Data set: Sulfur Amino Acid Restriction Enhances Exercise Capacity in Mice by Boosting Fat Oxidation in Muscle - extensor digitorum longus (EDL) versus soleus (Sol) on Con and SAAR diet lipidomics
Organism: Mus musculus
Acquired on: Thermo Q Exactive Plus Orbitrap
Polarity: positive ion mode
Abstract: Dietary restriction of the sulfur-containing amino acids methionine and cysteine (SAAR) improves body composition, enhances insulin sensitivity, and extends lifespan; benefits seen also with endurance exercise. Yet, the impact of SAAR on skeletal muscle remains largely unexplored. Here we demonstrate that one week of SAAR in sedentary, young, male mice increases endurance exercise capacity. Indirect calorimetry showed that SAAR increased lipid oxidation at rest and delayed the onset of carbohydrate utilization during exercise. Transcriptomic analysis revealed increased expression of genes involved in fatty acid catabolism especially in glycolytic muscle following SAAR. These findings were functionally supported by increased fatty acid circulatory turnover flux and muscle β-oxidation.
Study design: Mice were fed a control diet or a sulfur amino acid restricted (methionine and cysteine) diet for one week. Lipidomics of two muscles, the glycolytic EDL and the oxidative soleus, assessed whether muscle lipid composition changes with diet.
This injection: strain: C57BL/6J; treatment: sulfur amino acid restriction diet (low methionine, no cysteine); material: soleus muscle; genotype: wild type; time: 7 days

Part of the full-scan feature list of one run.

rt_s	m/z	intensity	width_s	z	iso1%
813	791.560	8.8e4	13	-	-
813	784.776	7.8e4	13	-	-
813	445.367	7.7e4	20	-	-
814	649.401	3.1e5	10	1	38
814	711.639	1.7e5	18	1	54
814	736.505	1.5e5	10	1	63
814	679.669	1.3e5	10	-	-
814	839.512	8.8e4	8	-	-
814	461.361	7.4e4	16	-	-
815	818.568	4.4e5	11	1	53
815	771.715	1.7e5	30	-	-
815	836.521	1.4e5	8	1	74
815	782.712	1.4e5	49	-	-
815	850.785	8.3e4	30	-	-
817	880.584	1.7e5	8	1	57
817	981.859	1.7e5	24	1	79
817	717.590	1.1e5	7	-	-
817	770.568	1.0e5	8	-	-
817	342.336	9.8e4	7	-	-
818	812.522	1.6e5	7	-	-
818	790.557	1.3e5	18	-	-
818	646.483	9.5e4	17	-	-
818	705.630	8.6e4	27	-	-
820	654.258	6.9e5	8	1	23
820	798.743	1.3e5	14	1	60
820	865.267	1.0e5	6	-	-
820	642.317	9.8e4	6	-	-
820	721.621	7.9e4	6	-	-
820	872.768	7.3e4	20	-	-
821	832.485	4.0e5	7	1	40
821	649.303	2.4e5	8	-	-
821	750.558	2.0e5	31	-	-
821	516.425	1.7e5	10	-	-
821	864.266	1.1e5	7	-	-
822	651.567	1.4e5	11	1	40
822	423.361	1.0e5	30	-	-
822	764.574	8.7e4	71	-	-
822	709.025	7.3e4	24	-	-
824	764.536	2.8e5	7	1	55
824	800.758	2.7e5	8	1	50
824	691.313	2.3e5	8	-	-
824	740.521	2.1e5	10	1	51
824	385.345	2.1e5	8	-	-
824	753.427	1.2e5	32	-	-
824	674.287	1.2e5	8	-	-
824	427.377	1.1e5	39	-	-
824	830.770	9.4e4	35	-	-
824	284.294	8.6e4	21	-	-
824	794.548	7.7e4	10	-	-
824	721.584	6.7e4	8	-	-
825	720.553	3.9e5	10	1	44
825	750.522	1.3e5	11	-	-
825	812.757	1.3e5	11	1	52
825	423.419	1.2e5	27	-	-
825	776.536	1.2e5	7	-	-
825	677.432	1.1e5	10	-	-
825	778.552	1.1e5	8	-	-
825	603.606	9.3e4	7	-	-
825	696.647	7.5e4	7	-	-
827	913.527	4.1e5	18	-	-
827	886.508	2.8e5	17	-	-
827	834.729	1.6e5	48	-	-
827	875.763	8.6e4	69	-	-
827	484.384	7.3e4	30	-	-
828	829.051	6.0e5	11	1	32
828	856.584	3.2e5	13	1	56
828	923.683	1.4e5	10	1	66
828	697.643	1.2e5	41	-	-
828	785.679	1.1e5	70	-	-
828	715.645	1.1e5	25	-	-
828	939.677	1.0e5	8	-	-
828	726.610	8.2e4	44	-	-
829	864.621	4.2e5	7	1	50
829	805.841	3.6e5	10	1	58
829	817.557	3.0e5	11	2	102
829	910.554	2.5e5	14	1	66
829	794.060	1.1e5	10	-	-
829	399.364	9.0e4	25	-	-
829	740.578	7.7e4	39	-	-
829	860.665	7.4e4	22	-	-
831	807.307	2.5e5	10	1	57
831	584.472	7.6e4	41	-	-
831	797.529	7.5e4	7	-	-
832	838.536	3.4e5	10	1	47
832	816.548	2.1e5	8	-	-
832	893.671	9.4e4	7	-	-
834	785.577	4.9e5	7	-	-
834	805.052	2.1e5	11	1	46
834	814.571	1.6e5	10	-	-
834	965.863	1.4e5	10	1	60
834	982.893	9.2e4	10	-	-
834	819.064	7.9e4	8	-	-
835	793.559	1.2e5	14	-	-
835	820.523	1.2e5	8	-	-
835	355.299	1.1e5	7	-	-
835	796.526	1.1e5	10	-	-
835	865.526	9.8e4	11	-	-
835	787.705	8.9e4	34	-	-
835	626.590	7.8e4	51	-	-
835	259.282	7.0e4	63	-	-
835	539.559	6.9e4	10	-	-
836	368.388	3.7e5	11	1	29
836	914.531	2.2e5	17	-	-
836	402.336	1.8e5	8	-	-
836	887.511	1.7e5	14	1	51
836	817.049	1.6e5	8	-	-
836	675.676	1.1e5	35	-	-
836	838.507	8.7e4	10	-	-
838	651.342	2.2e5	10	-	-
838	437.434	1.4e5	45	-	-
838	626.571	1.0e5	8	-	-
838	792.790	1.0e5	8	-	-
838	577.468	9.7e4	13	-	-
838	650.004	8.3e4	11	-	-
838	620.491	8.2e4	11	-	-
838	313.273	7.2e4	20	-	-
839	746.569	5.5e5	11	1	56
839	483.271	2.8e5	49	-	-
839	383.330	2.6e5	10	-	-
839	780.791	1.8e5	17	1	62
839	907.842	1.4e5	8	1	66
839	430.375	1.2e5	7	-	-
839	889.527	9.5e4	10	-	-
839	848.734	9.2e4	38	-	-
839	589.460	9.2e4	27	-	-
839	872.768	9.0e4	7	-	-
841	814.536	2.2e5	7	1	47
841	534.451	9.9e4	21	-	-
841	898.785	8.9e4	35	-	-
841	423.361	6.9e4	52	-	-
842	790.702	5.1e5	95	-	-
842	696.648	3.6e5	14	1	33
842	631.516	1.5e5	38	-	-
842	316.284	1.2e5	49	-	-
842	792.709	1.1e5	46	-	-
842	902.816	9.6e4	45	1	64
842	789.754	8.7e4	14	-	-
842	546.451	8.7e4	7	-	-
842	500.336	8.3e4	15	-	-
842	371.326	8.0e4	35	-	-
842	877.804	7.7e4	22	-	-
842	383.351	7.6e4	6	-	-
842	646.010	7.3e4	32	-	-
842	749.686	6.8e4	22	-	-
842	751.071	6.7e4	21	-	-
843	735.636	4.2e5	11	1	41
843	771.706	3.0e5	11	1	55
843	795.707	2.7e5	14	1	42
843	830.770	1.9e5	17	1	72
843	858.765	1.5e5	37	-	-
843	669.619	1.4e5	27	-	-
843	816.754	9.3e4	39	-	-
843	872.781	7.4e4	7	-	-
843	441.393	6.7e4	8	-	-
845	808.485	6.2e5	10	1	53
845	814.776	4.1e5	13	1	63
845	753.587	3.8e5	11	1	45
845	694.459	2.9e5	11	1	48
845	695.643	2.7e5	11	-	-
845	677.432	2.7e5	10	1	59
845	512.430	2.6e5	10	1	31
845	778.552	2.0e5	11	1	52
845	623.503	1.5e5	7	-	-
845	666.639	1.4e5	13	-	-
845	738.503	1.4e5	11	-	-
845	750.522	1.4e5	8	-	-
845	303.231	1.3e5	13	-	-
845	802.477	1.3e5	10	-	-
845	582.509	1.2e5	7	-	-
845	915.543	1.0e5	6	-	-
845	517.425	7.1e4	6	-	-
846	723.380	2.7e5	11	1	30
846	642.316	2.1e5	21	-	-
846	397.367	1.9e5	11	-	-
846	446.362	1.3e5	6	-	-
846	659.344	1.2e5	18	-	-
846	799.693	1.0e5	73	-	-
846	718.573	8.3e4	8	-	-
846	850.786	8.1e4	11	-	-
846	284.294	6.6e4	17	-	-
848	762.503	1.5e5	10	-	-
848	722.506	8.2e4	17	-	-
848	674.619	7.9e4	34	-	-
848	893.463	7.7e4	10	-	-
848	840.775	7.0e4	10	-	-
848	652.623	6.8e4	7	-	-
849	553.213	3.6e5	10	1	27
849	499.166	2.0e5	10	-	-
849	664.299	1.3e5	11	-	-
849	478.087	1.1e5	8	-	-
849	605.500	1.0e5	41	-	-
849	926.232	8.8e4	6	-	-
849	305.024	8.3e4	7	-	-
849	332.330	7.7e4	87	-	-
850	458.102	5.2e5	10	1	25
850	794.507	1.5e5	8	-	-
850	482.362	1.5e5	7	-	-
850	476.090	1.5e5	11	-	-
850	501.163	1.2e5	7	-	-
850	272.185	8.4e4	20	-	-
